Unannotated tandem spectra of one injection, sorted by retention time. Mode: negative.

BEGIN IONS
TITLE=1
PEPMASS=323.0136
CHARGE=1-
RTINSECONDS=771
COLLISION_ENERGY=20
94.995 119
112.985 339
174.956 126
178.992 124
192.989 123
198.998 824
212.997 73
214.993 94
216.989 65
219.005 999
222.982 67
239.011 191
242.988 150
262.994 239
282.981 187
283.000 122
303.007 78
323.013 110
END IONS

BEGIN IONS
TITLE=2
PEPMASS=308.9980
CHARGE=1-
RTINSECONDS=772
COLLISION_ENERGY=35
68.995 134
68.997 38
96.960 140
108.990 38
112.985 77
116.995 73
128.996 59
130.992 52
154.992 106
182.987 90
200.997 80
204.989 999
221.003 48
224.995 159
228.991 53
240.989 63
248.998 45
268.984 61
END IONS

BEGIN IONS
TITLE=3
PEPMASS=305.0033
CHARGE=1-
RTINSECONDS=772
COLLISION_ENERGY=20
112.985 142
154.992 222
178.992 185
181.008 328
192.989 74
198.998 210
201.014 400
216.989 314
220.984 298
221.020 176
224.997 158
240.990 80
244.984 999
245.004 168
264.990 791
284.996 233
285.016 104
305.004 100
END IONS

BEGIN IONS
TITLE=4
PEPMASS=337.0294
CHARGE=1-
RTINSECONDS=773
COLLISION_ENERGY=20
112.985 370
185.003 117
186.998 189
193.008 539
204.989 170
213.014 999
218.988 164
232.984 461
233.020 454
236.997 190
252.990 346
256.983 193
257.003 188
268.985 123
276.990 294
277.009 187
296.979 204
296.997 223
END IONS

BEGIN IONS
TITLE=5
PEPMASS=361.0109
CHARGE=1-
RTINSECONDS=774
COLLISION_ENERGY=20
68.995 180
92.995 40
94.995 264
112.985 999
127.001 96
144.991 258
176.998 210
209.003 64
213.014 47
216.989 60
236.997 95
252.991 38
260.979 94
260.996 40
280.984 76
300.991 90
301.010 45
361.011 42
END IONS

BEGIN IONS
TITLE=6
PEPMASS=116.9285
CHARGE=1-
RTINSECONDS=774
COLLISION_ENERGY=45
99.925 999
116.928 65
END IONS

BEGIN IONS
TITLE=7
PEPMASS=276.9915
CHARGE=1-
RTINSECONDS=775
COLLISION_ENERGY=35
68.995 75
92.995 174
108.990 57
120.991 52
128.996 59
132.990 57
140.995 91
142.992 82
161.002 44
162.998 81
168.989 84
170.987 49
173.001 59
177.128 49
188.997 113
192.989 999
209.003 58
216.990 109
END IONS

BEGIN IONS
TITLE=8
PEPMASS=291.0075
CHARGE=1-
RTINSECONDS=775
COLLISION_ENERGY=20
62.988 73
100.933 48
108.990 104
121.029 63
128.997 107
152.996 41
166.992 91
186.998 999
204.989 87
207.005 490
210.982 64
211.000 34
227.011 52
230.988 184
250.994 91
270.981 84
271.000 97
291.007 85
END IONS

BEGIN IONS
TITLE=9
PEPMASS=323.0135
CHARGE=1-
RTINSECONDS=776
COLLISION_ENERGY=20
94.995 143
112.985 188
152.997 82
174.998 122
178.992 148
192.989 153
198.998 972
214.993 136
216.989 163
219.004 999
239.011 216
242.988 167
262.994 314
282.981 252
282.999 132
302.988 111
303.006 94
323.013 74
END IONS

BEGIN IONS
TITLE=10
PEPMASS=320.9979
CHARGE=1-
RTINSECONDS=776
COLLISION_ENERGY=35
92.995 301
96.960 288
116.928 642
116.995 575
132.990 296
144.990 572
164.996 376
166.992 631
170.987 829
182.987 310
194.987 378
197.003 260
209.154 279
210.982 258
214.993 266
216.989 999
232.984 567
260.978 319
END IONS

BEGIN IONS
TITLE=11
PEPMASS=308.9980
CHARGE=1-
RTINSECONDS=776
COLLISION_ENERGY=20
68.996 37
104.953 58
112.985 132
128.996 39
149.002 47
155.012 34
204.989 999
224.995 549
228.991 32
245.002 75
248.979 43
248.998 51
252.100 60
268.984 49
269.003 43
288.991 52
289.010 34
308.998 47
END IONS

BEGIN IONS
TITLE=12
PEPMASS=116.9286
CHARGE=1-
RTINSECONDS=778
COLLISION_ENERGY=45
99.925 999
116.928 58
END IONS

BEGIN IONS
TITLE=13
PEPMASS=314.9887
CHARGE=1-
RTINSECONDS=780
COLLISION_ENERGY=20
68.995 195
112.985 999
130.992 22
END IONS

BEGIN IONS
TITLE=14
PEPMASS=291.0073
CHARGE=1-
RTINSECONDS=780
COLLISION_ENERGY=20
62.988 81
100.933 59
108.990 100
121.029 94
128.997 90
154.992 127
166.992 80
186.998 999
204.989 152
207.005 659
210.982 59
227.011 113
230.988 191
231.006 57
250.994 134
270.981 164
271.000 129
291.007 111
END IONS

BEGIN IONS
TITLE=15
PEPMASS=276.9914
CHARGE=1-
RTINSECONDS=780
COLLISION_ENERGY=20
62.989 33
68.995 160
92.996 46
112.985 459
128.997 48
146.987 58
170.987 34
183.004 53
192.989 999
209.002 29
212.995 152
216.991 58
228.990 30
236.980 37
236.997 87
256.984 68
257.004 92
276.991 93
END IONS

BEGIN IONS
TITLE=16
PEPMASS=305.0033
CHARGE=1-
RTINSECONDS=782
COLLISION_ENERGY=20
108.990 138
112.985 138
154.992 281
181.008 326
192.989 99
201.014 331
216.989 315
220.984 359
221.019 104
224.997 119
240.990 89
244.984 999
245.003 161
264.990 815
265.009 125
284.996 309
285.015 120
305.003 133
END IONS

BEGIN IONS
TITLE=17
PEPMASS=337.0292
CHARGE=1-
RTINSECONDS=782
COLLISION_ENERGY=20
112.985 527
188.998 197
193.008 432
198.981 243
202.993 210
204.989 284
210.998 159
213.014 999
218.988 167
220.984 164
232.984 538
233.020 390
252.990 286
256.984 459
257.003 204
276.990 628
277.009 238
296.996 376
END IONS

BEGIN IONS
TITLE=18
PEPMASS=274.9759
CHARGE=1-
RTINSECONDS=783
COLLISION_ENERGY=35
57.034 22
68.995 143
87.008 28
92.995 999
108.990 25
120.990 67
130.992 715
140.996 45
142.992 61
158.987 800
161.003 44
174.982 95
178.992 24
180.989 27
194.987 27
206.987 34
208.984 42
214.993 26
END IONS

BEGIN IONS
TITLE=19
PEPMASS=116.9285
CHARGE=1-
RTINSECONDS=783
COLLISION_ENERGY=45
99.925 999
116.928 62
END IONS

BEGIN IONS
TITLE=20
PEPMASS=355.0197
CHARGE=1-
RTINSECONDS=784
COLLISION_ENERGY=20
112.985 273
144.992 94
174.863 106
204.989 107
210.998 415
231.004 999
251.011 586
254.988 156
266.986 104
271.017 95
274.994 159
294.980 156
295.000 184
314.987 136
315.007 115
334.993 107
335.014 77
355.020 98
END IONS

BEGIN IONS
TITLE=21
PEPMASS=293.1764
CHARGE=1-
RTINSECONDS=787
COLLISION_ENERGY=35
59.013 36
71.014 146
92.995 29
96.960 439
166.992 24
192.115 88
218.094 20
220.146 538
221.154 999
236.105 425
293.179 57
END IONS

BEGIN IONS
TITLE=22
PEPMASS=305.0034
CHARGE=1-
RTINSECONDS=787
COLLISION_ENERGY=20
108.990 188
154.992 292
178.993 117
181.008 366
192.989 223
201.014 438
216.989 386
219.004 256
220.984 559
221.020 147
224.998 158
236.995 160
244.984 999
264.990 999
265.009 238
284.996 560
285.015 158
305.003 255
END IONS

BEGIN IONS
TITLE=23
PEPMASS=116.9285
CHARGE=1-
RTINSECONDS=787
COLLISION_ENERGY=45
99.925 999
116.928 61
END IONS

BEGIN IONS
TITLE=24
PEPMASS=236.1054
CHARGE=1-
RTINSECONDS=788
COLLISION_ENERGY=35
44.998 31
57.951 50
58.959 34
79.957 117
92.996 24
101.941 999
102.948 293
106.944 22
145.931 38
146.938 62
148.053 36
177.092 441
190.099 21
192.115 464
216.988 27
217.086 25
218.094 49
236.105 57
END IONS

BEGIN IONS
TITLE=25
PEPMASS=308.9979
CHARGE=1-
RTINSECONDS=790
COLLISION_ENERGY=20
62.988 36
104.953 51
112.985 87
117.019 59
128.996 39
161.097 37
179.107 361
182.987 41
204.989 999
219.175 121
223.097 47
224.995 591
245.001 41
248.997 46
268.984 74
269.003 67
288.991 61
308.997 90
END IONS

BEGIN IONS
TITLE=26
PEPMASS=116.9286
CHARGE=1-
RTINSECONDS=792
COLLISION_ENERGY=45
99.925 999
116.928 62
END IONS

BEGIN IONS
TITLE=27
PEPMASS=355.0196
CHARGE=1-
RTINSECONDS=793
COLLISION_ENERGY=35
68.995 88
132.990 110
154.992 175
170.987 122
174.863 90
190.992 329
198.982 135
204.989 139
206.987 134
210.998 999
220.984 105
228.989 189
231.005 615
251.011 106
254.988 86
266.986 163
274.994 132
294.980 90
END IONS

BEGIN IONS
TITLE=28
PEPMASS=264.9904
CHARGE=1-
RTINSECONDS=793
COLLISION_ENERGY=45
68.995 20
96.960 999
178.992 29
216.989 56
END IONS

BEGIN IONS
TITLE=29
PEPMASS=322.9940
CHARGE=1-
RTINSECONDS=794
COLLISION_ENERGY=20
112.985 121
116.928 92
178.992 91
192.989 183
198.998 660
199.170 108
216.989 288
219.004 999
234.997 86
239.011 287
242.987 124
254.987 148
262.994 185
282.980 973
282.999 202
302.987 324
303.005 113
322.995 95
END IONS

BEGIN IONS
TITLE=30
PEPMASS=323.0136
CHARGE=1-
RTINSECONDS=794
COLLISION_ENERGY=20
174.956 132
178.992 88
192.989 149
198.998 611
214.993 90
216.989 267
219.004 999
235.000 77
236.995 79
239.011 244
242.988 102
254.986 95
262.993 198
282.980 785
282.999 158
302.987 270
303.006 120
323.013 105
END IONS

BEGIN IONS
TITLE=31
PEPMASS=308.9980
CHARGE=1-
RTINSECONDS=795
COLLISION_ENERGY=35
90.986 39
92.996 41
96.960 94
99.009 112
151.040 121
152.084 999
154.992 51
162.105 74
182.987 56
192.989 54
200.997 37
204.989 739
208.110 50
209.154 395
224.995 97
240.989 43
252.100 63
265.181 53
END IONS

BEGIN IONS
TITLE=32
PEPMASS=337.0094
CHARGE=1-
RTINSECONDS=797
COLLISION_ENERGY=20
112.985 188
193.007 258
204.989 190
213.014 793
231.004 196
232.984 703
233.021 316
248.995 466
252.990 479
256.984 401
257.003 158
276.990 729
277.007 158
296.996 999
297.016 203
316.983 226
317.002 265
317.022 160
END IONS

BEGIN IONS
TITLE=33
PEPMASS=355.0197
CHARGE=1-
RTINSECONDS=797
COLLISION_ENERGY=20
112.985 118
174.863 90
185.003 79
198.982 103
204.989 134
210.998 294
218.988 195
231.004 999
251.010 546
254.988 119
264.989 68
271.017 124
274.994 188
294.981 257
295.000 171
314.987 308
315.006 89
334.994 101
END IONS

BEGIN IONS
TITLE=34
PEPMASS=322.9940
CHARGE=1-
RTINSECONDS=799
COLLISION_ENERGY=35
92.995 215
96.960 97
116.995 316
146.961 89
154.992 168
166.992 229
178.992 477
192.989 203
198.998 966
214.993 93
216.989 999
219.004 370
232.983 89
242.987 113
254.986 320
262.993 139
282.980 237
282.999 140
END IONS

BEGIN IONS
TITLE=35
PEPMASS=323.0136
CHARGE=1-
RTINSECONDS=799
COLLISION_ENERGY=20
108.990 120
116.995 199
174.956 115
192.989 167
198.998 549
199.169 111
216.989 386
219.004 999
239.011 276
242.988 108
254.985 151
262.994 166
265.148 102
282.980 965
282.999 177
302.987 408
303.007 152
323.013 136
END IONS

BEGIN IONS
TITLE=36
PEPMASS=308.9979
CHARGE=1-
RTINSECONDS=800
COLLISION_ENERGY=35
68.996 33
80.965 46
90.986 75
92.996 47
96.960 106
99.008 147
152.084 108
154.992 41
162.105 31
182.987 56
192.989 49
204.989 999
209.154 48
224.995 130
228.990 41
240.989 64
248.997 39
268.984 33
END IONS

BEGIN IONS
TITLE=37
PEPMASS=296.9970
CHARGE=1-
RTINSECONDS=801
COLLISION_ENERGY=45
57.034 38
68.995 269
92.995 58
108.991 41
112.985 105
116.995 71
132.990 76
140.995 138
152.996 38
173.002 43
178.992 57
183.012 999
188.996 47
190.992 124
209.002 45
228.989 222
248.996 75
256.984 125
END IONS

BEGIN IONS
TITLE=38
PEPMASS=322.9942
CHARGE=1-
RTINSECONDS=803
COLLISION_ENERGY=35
92.995 195
96.960 126
116.996 130
142.992 102
154.992 137
166.992 207
178.992 617
192.989 172
198.998 999
199.171 139
214.992 107
216.989 786
219.004 343
242.987 105
254.986 439
262.993 174
282.980 295
282.999 151
END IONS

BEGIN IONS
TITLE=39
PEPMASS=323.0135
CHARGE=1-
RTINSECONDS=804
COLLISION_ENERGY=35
92.995 181
96.960 144
116.995 130
154.992 120
166.992 199
178.992 518
186.998 126
192.989 188
198.998 999
214.993 133
216.989 578
219.004 346
234.998 110
242.987 174
254.986 366
262.993 166
282.981 268
282.999 108
END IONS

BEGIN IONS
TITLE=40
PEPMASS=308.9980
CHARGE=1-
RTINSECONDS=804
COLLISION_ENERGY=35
68.996 42
90.986 37
96.960 163
104.954 33
116.996 42
152.084 44
152.996 32
154.992 77
192.989 32
200.997 36
202.992 38
204.989 999
224.995 124
228.990 61
229.008 32
240.989 87
268.984 88
288.990 42
END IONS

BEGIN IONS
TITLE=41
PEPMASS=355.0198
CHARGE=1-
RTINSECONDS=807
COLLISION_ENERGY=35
149.001 167
154.992 125
174.863 136
186.998 190
190.992 237
204.989 205
210.998 999
228.989 381
231.004 626
244.984 122
246.999 96
248.995 104
251.011 102
254.988 121
266.985 439
274.994 98
294.981 275
314.987 119
END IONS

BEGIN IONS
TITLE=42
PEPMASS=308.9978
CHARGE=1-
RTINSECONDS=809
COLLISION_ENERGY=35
57.034 27
68.996 34
80.965 29
92.996 36
96.960 186
116.995 60
152.084 28
154.992 64
180.989 47
182.988 31
200.996 29
204.989 999
224.995 101
228.990 70
229.008 46
240.989 72
268.984 77
288.990 35
END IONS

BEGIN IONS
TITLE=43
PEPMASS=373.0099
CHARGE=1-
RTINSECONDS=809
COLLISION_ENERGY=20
87.009 90
91.022 80
112.985 107
116.928 76
228.989 269
247.000 104
248.995 999
266.986 95
269.001 593
289.008 152
292.985 120
312.990 194
332.978 199
332.997 118
333.017 71
352.983 82
353.004 118
373.009 136
END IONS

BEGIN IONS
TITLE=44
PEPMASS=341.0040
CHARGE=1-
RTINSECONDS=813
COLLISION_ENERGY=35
57.034 38
87.009 61
92.995 127
102.933 67
116.928 54
146.987 45
192.989 39
204.989 144
212.996 46
214.993 57
216.989 999
232.983 47
236.995 376
252.989 55
254.986 195
272.995 40
280.984 84
300.991 81
END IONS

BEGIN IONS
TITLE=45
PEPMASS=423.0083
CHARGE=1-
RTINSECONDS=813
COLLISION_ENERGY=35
68.995 229
92.995 295
112.985 437
116.928 241
130.992 196
170.987 238
182.987 230
228.989 247
248.996 218
256.984 318
266.986 303
274.994 208
276.990 307
278.986 999
298.993 438
314.986 248
342.980 357
362.987 200
END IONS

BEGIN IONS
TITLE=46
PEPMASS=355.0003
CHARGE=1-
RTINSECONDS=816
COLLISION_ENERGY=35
92.996 95
108.990 86
154.992 89
174.864 147
190.992 262
204.989 185
210.998 999
228.989 249
231.005 721
244.984 107
251.011 132
266.986 312
267.002 66
274.993 95
294.981 216
295.000 87
314.986 131
315.006 71
END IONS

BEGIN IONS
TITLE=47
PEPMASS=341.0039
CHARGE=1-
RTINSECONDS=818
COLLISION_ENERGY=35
59.014 50
68.996 54
92.995 154
102.933 85
108.990 49
130.992 52
154.992 72
204.989 124
214.992 54
216.989 999
232.984 51
236.995 395
252.989 116
254.986 295
260.997 55
272.995 56
280.984 55
300.990 75
END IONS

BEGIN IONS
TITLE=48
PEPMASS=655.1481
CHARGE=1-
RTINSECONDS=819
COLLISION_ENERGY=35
78.959 225
112.985 34
116.928 43
258.977 187
285.125 84
359.030 20
420.985 55
447.133 999
448.137 37
627.151 93
655.146 76
END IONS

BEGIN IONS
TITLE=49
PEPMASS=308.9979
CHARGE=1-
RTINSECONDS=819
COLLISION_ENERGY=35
68.996 49
92.995 75
96.960 248
104.953 48
112.985 38
116.995 49
130.992 72
154.992 45
182.987 45
200.997 51
204.989 999
224.995 172
228.991 44
240.990 90
245.001 36
248.996 53
268.984 103
288.991 60
END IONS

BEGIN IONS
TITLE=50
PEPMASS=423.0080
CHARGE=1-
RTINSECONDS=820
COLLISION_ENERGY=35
68.995 181
112.985 284
116.928 214
128.997 175
170.987 227
204.989 202
232.984 183
244.984 206
248.995 175
254.986 244
256.984 287
266.986 375
276.990 193
278.986 999
298.992 469
314.987 319
316.982 192
342.980 365
END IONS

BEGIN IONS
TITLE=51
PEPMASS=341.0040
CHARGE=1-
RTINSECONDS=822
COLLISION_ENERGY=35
57.034 40
59.014 48
87.009 51
92.995 44
102.933 65
132.990 40
166.992 40
170.988 47
204.989 81
214.993 57
216.989 999
236.995 370
252.989 79
254.986 151
260.996 44
272.996 64
280.984 64
300.990 62
END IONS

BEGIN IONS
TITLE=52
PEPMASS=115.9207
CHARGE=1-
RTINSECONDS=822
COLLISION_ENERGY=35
41.998 21
99.925 999
115.920 253
END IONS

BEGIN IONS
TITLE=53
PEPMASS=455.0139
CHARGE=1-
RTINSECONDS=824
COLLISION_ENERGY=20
94.995 331
112.985 832
116.928 517
128.997 287
144.991 518
170.987 303
190.993 280
246.999 432
290.986 489
307.000 373
310.993 975
330.998 999
351.005 420
354.982 400
374.987 910
394.993 546
415.001 379
455.015 316
END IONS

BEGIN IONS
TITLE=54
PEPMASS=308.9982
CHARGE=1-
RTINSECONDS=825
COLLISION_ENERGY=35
68.995 40
92.996 48
96.960 225
116.996 54
130.992 30
152.084 37
154.992 38
182.987 60
200.996 52
202.992 30
204.989 999
224.995 106
228.990 59
240.989 85
242.985 62
248.997 54
268.984 65
288.991 57
END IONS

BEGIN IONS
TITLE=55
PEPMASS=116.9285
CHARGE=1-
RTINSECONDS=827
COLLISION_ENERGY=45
99.925 999
116.928 61
END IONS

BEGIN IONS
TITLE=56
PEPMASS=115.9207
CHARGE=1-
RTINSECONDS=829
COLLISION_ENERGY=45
83.931 32
99.925 999
115.920 44
END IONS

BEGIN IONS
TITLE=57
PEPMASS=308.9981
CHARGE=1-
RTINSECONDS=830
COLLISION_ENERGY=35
53.971 26
57.034 31
92.995 52
96.960 240
104.953 45
116.928 26
116.995 35
154.992 65
182.987 45
194.987 29
204.989 999
207.756 27
224.995 112
228.990 81
240.989 78
260.208 27
268.984 69
288.990 56
END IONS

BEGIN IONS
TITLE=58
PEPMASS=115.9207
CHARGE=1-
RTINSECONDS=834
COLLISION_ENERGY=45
83.931 43
99.925 999
115.920 45
END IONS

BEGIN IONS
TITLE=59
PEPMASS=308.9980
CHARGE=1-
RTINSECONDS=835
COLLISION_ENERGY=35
68.995 33
92.995 29
96.960 230
99.045 26
104.954 43
116.995 36
130.992 28
154.992 57
182.987 50
197.155 29
200.997 36
204.989 999
224.995 95
228.990 72
240.989 54
248.997 28
249.015 26
268.984 62
END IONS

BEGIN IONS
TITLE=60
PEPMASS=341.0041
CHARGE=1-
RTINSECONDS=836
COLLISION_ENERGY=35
59.014 59
68.995 46
92.995 58
102.933 106
116.928 50
118.894 53
130.939 45
146.923 46
166.992 63
204.989 55
214.993 46
216.989 999
232.984 67
236.995 459
252.990 46
254.986 74
280.984 56
300.990 56
END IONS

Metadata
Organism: Homo sapiens
Acquired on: Thermo Orbitrap Fusion Lumos Tribrid
Preparation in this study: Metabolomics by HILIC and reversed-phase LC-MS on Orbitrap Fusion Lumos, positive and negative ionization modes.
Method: reversed-phase negative mode
Health: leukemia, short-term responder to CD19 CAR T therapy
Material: CAR-T cells
Treatment: untreated control
Sample: outcome: Short term responders
Project: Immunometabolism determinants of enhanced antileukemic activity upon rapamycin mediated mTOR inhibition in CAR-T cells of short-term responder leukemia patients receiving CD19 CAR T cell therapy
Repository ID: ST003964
